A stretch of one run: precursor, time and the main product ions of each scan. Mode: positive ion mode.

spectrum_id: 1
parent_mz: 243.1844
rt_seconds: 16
MZ: [81.0693, 84.0811, 85.0662, 95.0855, 101.0243, 102.0914, 103.0953, 123.1169, 128.1067, 145.0504, 162.0754, 184.1709, 202.1087, 215.1282]
RelativeIntensity: [15, 8, 7, 9, 5, 100, 4, 40, 9, 21, 4, 4, 34, 5]

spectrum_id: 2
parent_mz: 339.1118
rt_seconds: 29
MZ: [105.0339, 163.0064, 163.0764, 181.0535, 198.9919, 233.9685, 234.9011, 252.9122, 258.9630, 260.9606, 269.9240, 270.9207, 276.9747, 290.9006, 294.9218, 299.9048, 308.9081, 313.9332, 332.8899, 337.1058]
RelativeIntensity: [9, 7, 12, 8, 9, 14, 6, 6, 56, 9, 7, 9, 16, 11, 7, 6, 16, 8, 5, 100]

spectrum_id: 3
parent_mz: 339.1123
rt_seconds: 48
MZ: [105.0332, 163.0786, 198.9968, 233.9688, 252.9108, 258.9647, 259.9557, 260.9582, 269.9258, 276.9751, 280.9111, 290.8986, 299.9022, 308.9043, 314.9300, 337.1055]
RelativeIntensity: [13, 6, 7, 5, 8, 37, 4, 4, 6, 8, 5, 7, 8, 14, 6, 100]

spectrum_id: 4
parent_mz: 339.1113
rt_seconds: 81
MZ: [105.0358, 163.0771, 198.9951, 258.9630, 259.9490, 276.9784, 281.9328, 290.8989, 294.9009, 295.9160, 296.9178, 308.9067, 310.9069, 332.8942, 337.1053, 337.1970, 339.1141]
RelativeIntensity: [10, 7, 8, 40, 5, 9, 5, 10, 6, 8, 5, 13, 8, 5, 100, 7, 5]

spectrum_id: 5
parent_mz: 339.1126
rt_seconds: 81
MZ: [163.0769, 198.9957, 233.9673, 252.9134, 258.9655, 259.9613, 260.9187, 269.9189, 276.9709, 290.8982, 291.8966, 296.9181, 299.9159, 308.9078, 337.1055, 339.1136]
RelativeIntensity: [6, 10, 5, 5, 32, 6, 5, 5, 5, 7, 4, 5, 4, 13, 100, 4]

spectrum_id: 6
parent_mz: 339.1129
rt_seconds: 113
MZ: [105.0328, 163.0750, 198.9976, 233.9690, 252.9125, 258.9350, 258.9647, 270.9281, 276.9737, 290.8951, 299.9012, 308.9106, 337.1059]
RelativeIntensity: [10, 6, 5, 8, 9, 5, 32, 9, 10, 5, 9, 12, 100]

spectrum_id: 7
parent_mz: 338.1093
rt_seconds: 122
MZ: [258.9633, 267.9170, 269.9216, 276.9045, 276.9718, 290.9034, 294.9211, 295.9212, 308.9120, 312.9286, 313.9278, 338.1085]
RelativeIntensity: [100, 14, 20, 41, 33, 25, 67, 16, 47, 47, 13, 62]

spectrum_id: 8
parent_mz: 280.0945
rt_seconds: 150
MZ: [92.0497, 93.0553, 107.0606, 108.0450, 110.0602, 122.0714, 124.0874, 125.0891, 156.0123, 157.0160, 186.0344, 204.0449, 205.0473, 213.1142]
RelativeIntensity: [37, 5, 5, 59, 5, 9, 100, 10, 49, 5, 18, 67, 7, 18]

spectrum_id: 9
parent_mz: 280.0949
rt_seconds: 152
MZ: [92.0498, 93.0546, 95.0606, 108.0447, 109.0484, 110.0603, 122.0717, 124.0875, 125.0729, 125.0897, 156.0123, 157.0151, 186.0342, 204.0447, 205.0475, 213.1145]
RelativeIntensity: [37, 4, 4, 58, 5, 6, 7, 100, 4, 8, 46, 4, 16, 58, 6, 18]

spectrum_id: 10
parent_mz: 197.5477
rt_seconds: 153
MZ: [84.9586, 92.0494, 106.9922, 107.0610, 108.0451, 116.9765, 120.9523, 124.0860, 125.0039, 138.9635, 140.9576, 156.0104, 156.9734, 158.9704, 162.0329, 174.9837, 175.9745, 176.9808, 180.0449, 182.0233, 192.9939, 194.9907]
RelativeIntensity: [10, 11, 12, 16, 17, 8, 7, 6, 12, 21, 5, 11, 41, 16, 11, 100, 5, 33, 34, 5, 7, 12]

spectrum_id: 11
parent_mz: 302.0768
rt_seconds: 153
MZ: [145.0590, 156.0155, 194.9052, 204.0426, 212.9203, 226.0236, 230.9315, 232.9324, 248.9392, 250.9366, 263.9052, 266.9500, 279.0898, 302.0756]
RelativeIntensity: [56, 32, 27, 37, 56, 47, 53, 42, 100, 47, 26, 46, 26, 56]

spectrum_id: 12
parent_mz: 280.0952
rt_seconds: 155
MZ: [92.0500, 93.0545, 95.0608, 108.0449, 109.0483, 110.0604, 122.0720, 124.0876, 125.0904, 156.0125, 157.0148, 186.0347, 204.0450, 205.0474, 213.1145]
RelativeIntensity: [36, 4, 4, 57, 4, 5, 8, 100, 8, 44, 4, 16, 56, 6, 18]

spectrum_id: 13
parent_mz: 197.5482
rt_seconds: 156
MZ: [80.0501, 92.0494, 93.0565, 98.9884, 106.9931, 107.0616, 108.0444, 120.9539, 125.0025, 138.9644, 154.0591, 156.0124, 156.9749, 158.9735, 162.0345, 164.0134, 171.0438, 174.9820, 176.9826, 180.0455, 182.0253, 194.9940]
RelativeIntensity: [13, 29, 19, 18, 9, 24, 38, 13, 15, 30, 9, 22, 46, 11, 23, 11, 10, 100, 53, 73, 15, 15]

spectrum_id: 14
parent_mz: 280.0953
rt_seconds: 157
MZ: [92.0499, 93.0548, 95.0609, 108.0449, 109.0480, 110.0606, 122.0719, 124.0876, 125.0731, 125.0900, 156.0125, 157.0151, 186.0344, 204.0450, 205.0471, 213.1147]
RelativeIntensity: [37, 4, 5, 60, 5, 5, 7, 100, 4, 9, 46, 4, 16, 57, 5, 19]

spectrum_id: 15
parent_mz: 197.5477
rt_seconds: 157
MZ: [92.0503, 93.0582, 98.9854, 106.9918, 107.0605, 108.0452, 120.9544, 124.9996, 138.9647, 139.0194, 154.0589, 156.9741, 158.9701, 162.0357, 164.0137, 174.9833, 175.9760, 176.9834, 180.0460, 182.0256, 192.9908, 194.9924]
RelativeIntensity: [15, 11, 8, 9, 27, 35, 8, 11, 19, 8, 14, 32, 16, 17, 10, 100, 11, 43, 59, 15, 11, 13]

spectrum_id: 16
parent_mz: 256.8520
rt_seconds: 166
MZ: [81.0698, 98.9872, 102.0916, 116.9961, 123.1155, 145.0509, 158.9301, 174.9891, 176.9387, 177.0290, 198.9330, 198.9962, 202.1093, 212.9203, 216.9431, 230.9310, 234.9518, 235.9493, 236.9502, 248.9387, 252.9596, 254.9584]
RelativeIntensity: [12, 15, 36, 5, 10, 18, 6, 5, 7, 5, 7, 8, 12, 7, 18, 7, 100, 5, 12, 5, 16, 6]

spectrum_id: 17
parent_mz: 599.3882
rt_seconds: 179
MZ: [84.0788, 102.0911, 103.0952, 123.1170, 128.1090, 184.1681, 202.1072, 216.1243, 217.1292, 298.2041, 302.2009, 324.2167, 385.2705, 386.2723, 416.2252, 467.3441, 599.3914]
RelativeIntensity: [3, 52, 7, 11, 5, 4, 8, 34, 7, 14, 8, 6, 24, 6, 7, 4, 100]

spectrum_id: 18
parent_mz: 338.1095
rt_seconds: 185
MZ: [145.0510, 197.0101, 250.9384, 258.9631, 259.9682, 269.9276, 272.9248, 276.9073, 276.9721, 290.9017, 294.9182, 296.9168, 308.9088, 312.9305, 338.1086]
RelativeIntensity: [24, 11, 15, 78, 10, 11, 13, 18, 17, 15, 100, 22, 15, 23, 50]

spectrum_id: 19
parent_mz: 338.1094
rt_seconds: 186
MZ: [179.0023, 202.1064, 233.9688, 234.9561, 251.9453, 258.9625, 259.9639, 270.9211, 276.9057, 276.9726, 288.8999, 294.9215, 308.9089, 312.9290, 326.9209, 331.2220, 338.1071]
RelativeIntensity: [14, 19, 29, 13, 15, 100, 21, 26, 39, 20, 16, 83, 19, 38, 15, 19, 75]

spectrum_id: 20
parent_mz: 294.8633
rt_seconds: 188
MZ: [81.0695, 84.0809, 95.0853, 99.0450, 102.0913, 115.0424, 123.1155, 128.1081, 143.0976, 145.0505, 158.9296, 159.0663, 176.9395, 179.0037, 197.0146, 202.1094, 215.0234, 216.1254, 232.9294, 233.9687, 258.9648, 276.9743]
RelativeIntensity: [26, 30, 14, 23, 100, 12, 49, 14, 17, 76, 15, 26, 11, 11, 13, 96, 18, 36, 17, 37, 75, 15]

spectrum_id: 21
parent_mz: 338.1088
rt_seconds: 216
MZ: [198.9962, 202.1062, 215.0276, 233.9691, 252.9167, 258.9639, 259.9536, 276.9751, 278.9071, 290.8940, 291.8910, 294.9187, 295.9171, 308.9084, 312.9305, 313.9311, 314.8842, 317.9319, 338.1122]
RelativeIntensity: [24, 21, 16, 40, 17, 100, 15, 23, 17, 16, 16, 94, 32, 32, 58, 16, 23, 22, 61]

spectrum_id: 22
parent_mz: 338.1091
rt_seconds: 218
MZ: [258.9635, 259.9650, 276.9048, 276.9767, 290.9006, 294.9184, 296.9202, 308.9087, 312.9279, 338.1111]
RelativeIntensity: [100, 13, 20, 22, 22, 47, 23, 37, 70, 47]

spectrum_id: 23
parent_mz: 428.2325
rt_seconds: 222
MZ: [89.0599, 197.0142, 329.8947, 339.2334, 350.8600, 365.1396, 370.8834, 387.8518, 425.2228, 425.7273, 426.2229, 428.2328]
RelativeIntensity: [8, 5, 8, 5, 6, 6, 7, 5, 19, 18, 6, 100]

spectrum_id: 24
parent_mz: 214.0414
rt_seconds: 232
MZ: [84.9589, 92.0498, 93.0581, 105.0403, 108.0449, 109.0489, 131.0594, 133.0661, 133.9770, 140.0170, 142.9864, 156.0127, 158.0011, 158.9282, 161.0480, 170.0534, 172.0887, 180.0110, 194.0251, 198.0187, 202.0342, 212.0355]
RelativeIntensity: [27, 52, 20, 11, 70, 14, 17, 9, 9, 12, 19, 35, 9, 9, 25, 69, 14, 27, 15, 23, 16, 100]

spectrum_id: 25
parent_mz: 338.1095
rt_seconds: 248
MZ: [197.9451, 215.0285, 258.9636, 260.9228, 270.9201, 276.9142, 294.9201, 295.9206, 299.9072, 308.9109, 312.9310, 338.1083]
RelativeIntensity: [23, 22, 100, 25, 23, 46, 58, 31, 24, 39, 70, 89]

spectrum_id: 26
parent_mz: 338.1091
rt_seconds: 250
MZ: [198.9959, 258.9654, 259.9621, 276.9095, 276.9760, 290.9016, 294.9200, 296.9140, 308.9099, 312.9303, 338.1099]
RelativeIntensity: [16, 91, 30, 24, 18, 16, 35, 14, 22, 41, 100]

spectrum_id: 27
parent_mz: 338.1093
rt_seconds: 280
MZ: [258.9642, 270.9213, 276.9083, 276.9754, 294.9226, 295.9225, 296.9205, 308.9062, 312.9308, 338.1083]
RelativeIntensity: [54, 16, 25, 21, 58, 23, 18, 21, 64, 100]

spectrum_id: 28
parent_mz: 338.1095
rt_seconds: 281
MZ: [84.9605, 258.9609, 276.9038, 276.9748, 290.8982, 294.9198, 308.9017, 312.9266, 338.1124]
RelativeIntensity: [24, 84, 19, 34, 25, 57, 36, 41, 100]

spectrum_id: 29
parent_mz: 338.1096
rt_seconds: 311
MZ: [204.9383, 234.9618, 258.9638, 294.9221, 312.9304, 314.9189, 338.1110]
RelativeIntensity: [21, 25, 62, 74, 23, 23, 100]

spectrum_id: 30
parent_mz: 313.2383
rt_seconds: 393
MZ: [105.0338, 149.0609, 150.0626, 250.9406, 313.2376]
RelativeIntensity: [32, 100, 7, 4, 13]

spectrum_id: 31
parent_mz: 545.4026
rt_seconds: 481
MZ: [337.1042, 426.8461, 545.4039]
RelativeIntensity: [11, 3, 100]

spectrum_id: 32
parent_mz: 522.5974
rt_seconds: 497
MZ: [270.3170, 322.8609, 519.2612, 520.2673, 522.5996]
RelativeIntensity: [5, 5, 15, 11, 100]

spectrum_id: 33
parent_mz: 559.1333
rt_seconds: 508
MZ: [240.9216, 559.1319]
RelativeIntensity: [6, 100]

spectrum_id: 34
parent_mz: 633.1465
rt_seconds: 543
MZ: [158.9633, 226.9510, 337.1037, 338.1190, 520.7621, 630.6985, 633.1487]
RelativeIntensity: [12, 23, 24, 5, 6, 5, 100]

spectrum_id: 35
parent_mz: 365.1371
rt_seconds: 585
MZ: [90.9769, 158.9655, 184.8923, 226.9496, 300.8868, 365.1372]
RelativeIntensity: [100, 58, 6, 26, 5, 78]

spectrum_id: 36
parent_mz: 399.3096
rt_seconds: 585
MZ: [129.9893, 337.1053, 399.3098]
RelativeIntensity: [6, 8, 100]

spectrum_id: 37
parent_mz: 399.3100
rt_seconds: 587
MZ: [90.9768, 129.9877, 197.9720, 399.3098]
RelativeIntensity: [5, 6, 5, 100]

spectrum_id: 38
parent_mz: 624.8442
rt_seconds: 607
MZ: [158.9645, 216.9245, 226.9512, 540.0089, 558.0139, 622.0297, 623.0314]
RelativeIntensity: [6, 7, 15, 12, 5, 100, 23]

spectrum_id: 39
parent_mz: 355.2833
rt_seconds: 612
MZ: [80.9502, 82.9449, 90.9774, 135.0069, 158.9651, 355.2845]
RelativeIntensity: [10, 7, 14, 5, 7, 100]

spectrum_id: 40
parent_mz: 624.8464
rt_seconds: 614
MZ: [158.9641, 216.9238, 226.9523, 540.0054, 558.0192, 622.0282, 623.0339]
RelativeIntensity: [6, 8, 15, 10, 5, 100, 14]

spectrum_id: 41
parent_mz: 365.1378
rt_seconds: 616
MZ: [90.9770, 158.9651, 184.8906, 226.9512, 243.0979, 365.1357]
RelativeIntensity: [100, 49, 9, 29, 7, 54]

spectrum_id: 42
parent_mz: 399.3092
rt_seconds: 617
MZ: [85.9965, 129.9872, 399.3091]
RelativeIntensity: [4, 16, 100]

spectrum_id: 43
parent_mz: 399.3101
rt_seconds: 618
MZ: [90.9777, 129.9895, 158.9654, 399.3097]
RelativeIntensity: [4, 16, 4, 100]

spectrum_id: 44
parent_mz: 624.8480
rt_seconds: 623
MZ: [158.9650, 216.9227, 226.9530, 477.9888, 540.0053, 558.0226, 622.0283, 623.0318]
RelativeIntensity: [10, 12, 21, 5, 11, 4, 100, 17]

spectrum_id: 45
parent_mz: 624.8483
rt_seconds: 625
MZ: [158.9648, 216.9246, 226.9513, 477.9888, 540.0081, 622.0276, 623.0363]
RelativeIntensity: [9, 11, 24, 4, 11, 100, 14]

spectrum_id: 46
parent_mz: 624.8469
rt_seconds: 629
MZ: [158.9649, 216.9225, 226.9530, 477.9926, 540.0060, 622.0300, 623.0339]
RelativeIntensity: [12, 10, 18, 5, 10, 100, 15]

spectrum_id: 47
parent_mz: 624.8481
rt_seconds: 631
MZ: [158.9650, 216.9256, 226.9530, 540.0080, 558.0148, 622.0289, 623.0342]
RelativeIntensity: [9, 12, 21, 14, 4, 100, 17]

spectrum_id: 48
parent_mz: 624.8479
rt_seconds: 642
MZ: [158.9655, 216.9230, 218.9204, 226.9536, 540.0060, 558.0136, 622.0284, 623.0300]
RelativeIntensity: [9, 13, 5, 19, 10, 5, 100, 15]

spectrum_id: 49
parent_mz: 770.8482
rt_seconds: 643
MZ: [90.9767, 158.9651, 226.9526, 294.9395, 362.9259, 430.9112, 767.5446]
RelativeIntensity: [6, 19, 100, 8, 24, 7, 6]

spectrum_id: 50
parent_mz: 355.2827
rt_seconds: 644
MZ: [80.9485, 82.9461, 90.9765, 158.9655, 216.9250, 218.9214, 355.2825]
RelativeIntensity: [6, 6, 11, 5, 5, 6, 100]

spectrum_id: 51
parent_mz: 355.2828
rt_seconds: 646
MZ: [80.9480, 90.9766, 158.9643, 226.9525, 355.2827]
RelativeIntensity: [16, 20, 8, 6, 100]

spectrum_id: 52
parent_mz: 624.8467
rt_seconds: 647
MZ: [90.9772, 158.9666, 216.9232, 226.9525, 477.9953, 540.0054, 622.0292, 623.0319]
RelativeIntensity: [6, 9, 15, 21, 4, 11, 100, 18]

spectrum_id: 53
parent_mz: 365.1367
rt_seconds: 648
MZ: [90.9765, 158.9646, 226.9508, 243.0974, 365.1386]
RelativeIntensity: [100, 72, 33, 4, 80]

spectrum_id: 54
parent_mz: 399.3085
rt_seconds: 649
MZ: [90.9782, 129.9885, 226.9555, 399.3092]
RelativeIntensity: [3, 21, 3, 100]

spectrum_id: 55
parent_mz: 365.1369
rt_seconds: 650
MZ: [90.9768, 158.9657, 226.9523, 243.0960, 365.1382]
RelativeIntensity: [100, 67, 24, 5, 90]

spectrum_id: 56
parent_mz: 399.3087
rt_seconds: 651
MZ: [85.9991, 129.9873, 158.9640, 379.3152, 397.2919, 399.3104]
RelativeIntensity: [6, 23, 5, 5, 5, 100]

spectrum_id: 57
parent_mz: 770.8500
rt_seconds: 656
MZ: [90.9762, 158.9642, 226.9200, 226.9522, 227.9593, 265.9630, 294.9388, 362.9243, 430.9165, 750.5164]
RelativeIntensity: [5, 16, 5, 100, 7, 6, 10, 25, 11, 4]

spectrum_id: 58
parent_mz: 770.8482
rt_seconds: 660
MZ: [90.9767, 158.9648, 226.9522, 294.9394, 362.9262, 430.9144]
RelativeIntensity: [5, 14, 100, 12, 17, 13]

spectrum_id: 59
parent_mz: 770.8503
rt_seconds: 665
MZ: [90.9779, 158.9650, 226.9522, 294.9392, 362.9271, 430.9142]
RelativeIntensity: [7, 23, 100, 5, 27, 16]

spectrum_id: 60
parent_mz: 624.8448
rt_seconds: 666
MZ: [90.9761, 158.9651, 216.9228, 218.9197, 226.9521, 477.9843, 540.0062, 622.0276, 623.0287]
RelativeIntensity: [5, 12, 17, 6, 27, 4, 10, 100, 14]

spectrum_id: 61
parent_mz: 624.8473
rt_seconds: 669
MZ: [90.9776, 158.9652, 216.9232, 226.9511, 477.9931, 540.0093, 558.0131, 622.0292, 623.0324]
RelativeIntensity: [8, 17, 13, 24, 5, 8, 5, 100, 17]

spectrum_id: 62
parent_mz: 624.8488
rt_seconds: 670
MZ: [90.9770, 158.9641, 216.9235, 218.9201, 226.9533, 540.0070, 622.0289, 623.0312]
RelativeIntensity: [12, 17, 18, 5, 24, 11, 100, 13]

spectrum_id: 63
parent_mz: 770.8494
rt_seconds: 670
MZ: [90.9768, 158.9656, 226.9530, 227.9552, 265.9610, 294.9401, 362.9265, 430.9136]
RelativeIntensity: [7, 22, 100, 6, 4, 11, 29, 15]

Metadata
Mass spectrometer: impact
Sample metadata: run type: blank; method: C18 reverse phase, positive ESI, Bruker Maxis Impact
Study: SEED Grants - - Fecal
Tags: GNPS, SEED Grants, Metabolomics, Fecal
